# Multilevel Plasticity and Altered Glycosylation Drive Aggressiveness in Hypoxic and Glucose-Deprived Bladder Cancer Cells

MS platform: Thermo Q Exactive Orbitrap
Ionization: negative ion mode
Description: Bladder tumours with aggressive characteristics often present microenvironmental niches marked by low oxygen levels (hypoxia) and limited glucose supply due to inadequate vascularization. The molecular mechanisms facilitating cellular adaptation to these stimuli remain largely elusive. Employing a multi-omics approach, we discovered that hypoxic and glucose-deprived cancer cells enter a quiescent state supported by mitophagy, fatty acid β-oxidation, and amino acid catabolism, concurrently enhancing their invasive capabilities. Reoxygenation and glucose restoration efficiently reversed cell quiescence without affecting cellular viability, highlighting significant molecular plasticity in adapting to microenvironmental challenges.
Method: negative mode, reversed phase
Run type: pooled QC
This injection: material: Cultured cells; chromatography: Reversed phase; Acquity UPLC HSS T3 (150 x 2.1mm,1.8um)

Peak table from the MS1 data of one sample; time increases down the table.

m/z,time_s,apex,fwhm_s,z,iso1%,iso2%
360.0991,221,6.1e4,7,-,-,-
259.0283,222,2.1e5,7,-,-,-
244.9860,222,1.9e5,14,-,-,-
289.0617,222,1.4e5,5,-,-,-
330.0658,222,1.0e5,8,-,-,-
218.9316,222,7.7e4,29,-,-,-
185.0818,224,3.1e5,8,-,-,-
236.9689,224,1.4e5,182,-,-,-
301.0616,224,7.8e4,8,-,-,-
342.7655,224,6.7e4,31,-,-,-
187.8540,224,6.2e4,13,-,-,-
318.8923,225,1.8e5,272,-,-,-
317.0339,225,1.3e5,13,-,-,-
357.8273,225,1.2e5,178,-,-,-
242.9170,225,1.1e5,197,-,-,-
214.8624,225,9.1e4,57,-,-,-
308.8865,225,7.3e4,37,-,-,-
318.9082,225,6.4e4,18,-,-,-
362.8756,225,6.2e4,8,-,-,-
187.0136,225,5.7e4,10,-,-,-
352.8523,226,1.4e5,162,-,-,-
353.8499,226,1.1e5,201,-,-,-
80.9738,226,7.6e4,14,-,-,-
177.9662,226,7.3e4,46,-,-,-
189.1132,226,7.1e4,8,-,-,-
268.8749,226,6.8e4,26,-,-,-
248.9135,226,6.8e4,17,-,-,-
176.9691,226,6.3e4,17,-,-,-
254.9423,228,6.7e4,16,-,-,-
165.9395,228,6.3e4,16,-,-,-
196.9211,229,1.5e5,269,-,-,-
196.9843,229,9.5e4,18,-,-,-
316.8706,229,7.7e4,8,-,-,-
241.2178,229,5.5e4,9,-,-,-
187.1339,230,2.1e5,9,-,-,-
252.9948,230,1.8e5,10,-,-,-
464.8235,230,8.8e4,160,-,-,-
229.9644,230,7.6e4,75,-,-,-
226.8625,230,7.1e4,25,-,-,-
246.9269,230,6.7e4,18,-,-,-
308.9353,230,6.2e4,10,-,-,-
240.9240,230,5.8e4,12,-,-,-
526.1672,233,3.9e5,7,-,-,-
239.0931,234,5.6e5,7,-,-,-
151.1123,234,1.2e5,5,-,-,-
214.8695,234,7.8e4,7,-,-,-
148.9424,234,7.2e4,46,-,-,-
265.8519,234,7.1e4,21,-,-,-
306.9386,236,6.1e5,231,-,-,-
386.8426,236,4.9e5,267,-,-,-
173.1181,236,2.7e5,8,-,-,-
376.8142,236,1.3e5,260,-,-,-
171.8708,236,7.0e4,12,-,-,-
185.1182,237,3.8e5,8,-,-,-
147.9385,237,1.8e5,293,-,-,-
368.8445,237,9.8e4,185,-,-,-
174.9701,237,9.5e4,33,-,-,-
202.0091,237,8.0e4,105,-,-,-
159.9816,237,6.5e4,10,-,-,-
236.0967,238,3.3e5,7,-,-,-
440.8166,238,1.2e5,185,-,-,-
438.8580,238,8.8e4,187,-,-,-
367.8471,238,5.7e4,12,-,-,-
298.8361,239,4.9e5,245,-,-,-
335.8631,239,3.0e5,272,-,-,-
272.8838,239,1.4e5,293,-,-,-
137.0350,239,1.2e5,47,-,-,-
214.8912,239,1.1e5,51,-,-,-
243.9042,239,1.0e5,169,-,-,-
178.9855,239,9.5e4,17,-,-,-
157.8626,239,8.2e4,14,-,-,-
175.9512,239,8.1e4,22,-,-,-
307.9381,239,6.6e4,17,-,-,-
317.8025,239,5.6e4,9,-,-,-
352.8712,241,1.1e5,182,-,-,-
408.7901,241,1.1e5,194,-,-,-
369.8733,241,9.8e4,199,-,-,-
217.0986,241,7.4e4,126,-,-,-
178.9890,241,6.7e4,9,-,-,-
222.8636,241,6.4e4,26,-,-,-
78.9579,241,6.2e4,8,-,-,-
124.8850,242,6.5e4,27,-,-,-
333.0928,243,6.3e5,7,-,-,-
518.8337,243,7.7e4,38,-,-,-
146.0242,243,6.8e4,9,-,-,-
407.7931,243,6.7e4,14,-,-,-
224.9512,243,6.2e4,17,-,-,-
222.9136,245,5.3e5,244,-,-,-
250.8590,245,2.2e5,203,-,-,-
147.9415,245,1.7e5,277,-,-,-
370.8391,245,1.2e5,189,-,-,-
216.8853,245,8.7e4,38,-,-,-
299.8365,245,8.6e4,13,-,-,-
324.8800,245,8.4e4,115,-,-,-
538.7490,245,8.4e4,71,-,-,-
296.9487,245,7.7e4,34,-,-,-
283.8762,245,7.6e4,46,-,-,-
337.8926,245,7.6e4,37,-,-,-
187.8685,245,7.1e4,59,-,-,-
225.1136,245,6.7e4,8,-,-,-
187.8540,245,6.6e4,13,-,-,-
105.9350,246,2.2e5,301,-,-,-
342.8247,246,1.4e5,252,-,-,-
199.8990,246,6.2e4,17,-,-,-
308.9353,246,6.0e4,12,-,-,-
125.0156,247,1.4e5,5,-,-,-
317.8232,247,1.3e5,212,-,-,-
403.8326,247,9.9e4,173,-,-,-
305.9106,249,6.8e4,13,-,-,-
289.8863,249,6.8e4,16,-,-,-
226.9813,249,6.6e4,27,-,-,-
159.1023,250,7.0e5,9,-,-,-
315.8263,250,4.1e5,232,-,-,-
306.8697,250,2.4e5,247,-,-,-
161.8421,250,7.6e4,10,-,-,-
195.0697,251,2.8e5,8,-,-,-
191.9324,251,2.7e5,260,-,-,-
197.1184,251,1.2e5,10,-,-,-
333.7927,251,7.8e4,24,-,-,-
324.8583,253,2.1e5,218,-,-,-
378.8465,253,9.1e4,199,-,-,-
388.8754,254,2.6e5,202,-,-,-
242.9006,254,1.5e5,236,-,-,-
192.9326,254,1.3e5,276,-,-,-
169.0867,254,1.3e5,44,-,-,-
168.9313,254,9.1e4,235,-,-,-
165.0405,254,6.5e4,8,-,-,-
392.8495,254,6.5e4,22,-,-,-
276.9148,255,4.8e5,272,-,-,-
167.1074,255,1.9e5,7,-,-,-
321.8902,255,1.7e5,271,-,-,-
330.8082,255,1.6e5,253,-,-,-
188.0928,255,1.3e5,7,-,-,-
239.0931,255,1.3e5,7,-,-,-
239.1295,255,1.2e5,9,-,-,-
313.8311,256,6.1e4,16,-,-,-
221.8427,256,5.7e4,12,-,-,-
203.9369,258,1.9e5,304,-,-,-
438.8234,258,1.1e5,191,-,-,-
298.1307,258,1.0e5,7,-,-,-
178.9695,258,9.4e4,47,-,-,-
255.8229,258,6.4e4,13,-,-,-
349.2031,259,1.5e5,5,-,-,-
174.9495,259,1.1e5,16,-,-,-
685.2035,259,1.1e5,7,-,-,-
178.9712,259,8.8e4,13,-,-,-
217.0985,259,8.7e4,5,-,-,-
169.8736,259,6.8e4,13,-,-,-
185.0819,259,6.7e4,37,-,-,-
189.8700,259,6.5e4,14,-,-,-
326.8313,260,1.6e5,233,-,-,-
150.9204,260,1.0e5,223,-,-,-
454.8224,260,8.6e4,178,-,-,-
146.9442,260,8.3e4,198,-,-,-
260.9326,260,6.4e4,17,-,-,-
246.9269,260,6.3e4,7,-,-,-
178.9856,262,1.0e5,26,-,-,-
252.9041,262,9.9e4,153,-,-,-
241.1451,262,8.6e4,8,-,-,-
80.9738,262,7.7e4,35,-,-,-
172.1420,262,5.4e4,14,-,-,-
342.1020,263,5.9e5,7,-,-,-
372.1353,263,3.6e5,8,-,-,-
310.1647,263,2.8e5,7,-,-,-
388.1077,263,2.8e5,7,-,-,-
278.1537,263,1.8e5,7,-,-,-
348.1621,263,1.5e5,7,-,-,-
326.1297,263,1.5e5,5,-,-,-
190.9354,263,9.0e4,110,-,-,-
456.2386,264,3.0e5,7,-,-,-
143.9009,264,2.9e5,305,-,-,-
193.0504,264,8.3e4,5,-,-,-
299.8362,264,7.6e4,56,-,-,-
342.7655,264,7.0e4,33,-,-,-
217.8658,264,6.4e4,12,-,-,-
178.9158,266,4.1e5,252,-,-,-
317.0339,266,3.0e5,8,-,-,-
301.0616,266,1.9e5,8,-,-,-
205.9235,266,1.9e5,263,-,-,-
214.8907,266,1.1e5,21,-,-,-
174.8289,266,1.1e5,89,-,-,-
305.9185,266,9.5e4,69,-,-,-
329.8456,266,8.3e4,81,-,-,-
144.9427,267,4.5e5,296,-,-,-
151.9041,267,1.6e5,261,-,-,-
296.8313,267,9.2e4,198,-,-,-
214.8696,267,9.1e4,26,-,-,-
308.8864,267,8.0e4,22,-,-,-
198.9076,267,7.6e4,16,-,-,-
94.0037,267,6.8e4,25,-,-,-
129.0186,267,6.2e4,18,-,-,-
218.9315,267,5.5e4,16,-,-,-
173.1181,268,5.9e5,8,-,-,-
310.8953,268,1.2e5,153,-,-,-
320.9030,268,9.2e4,289,-,-,-
316.8260,268,7.1e4,49,-,-,-
188.9330,269,5.0e5,289,-,-,-
342.8452,269,3.5e5,179,-,-,-
329.2346,269,9.6e4,7,-,-,-
100.9525,269,9.1e4,260,-,-,-
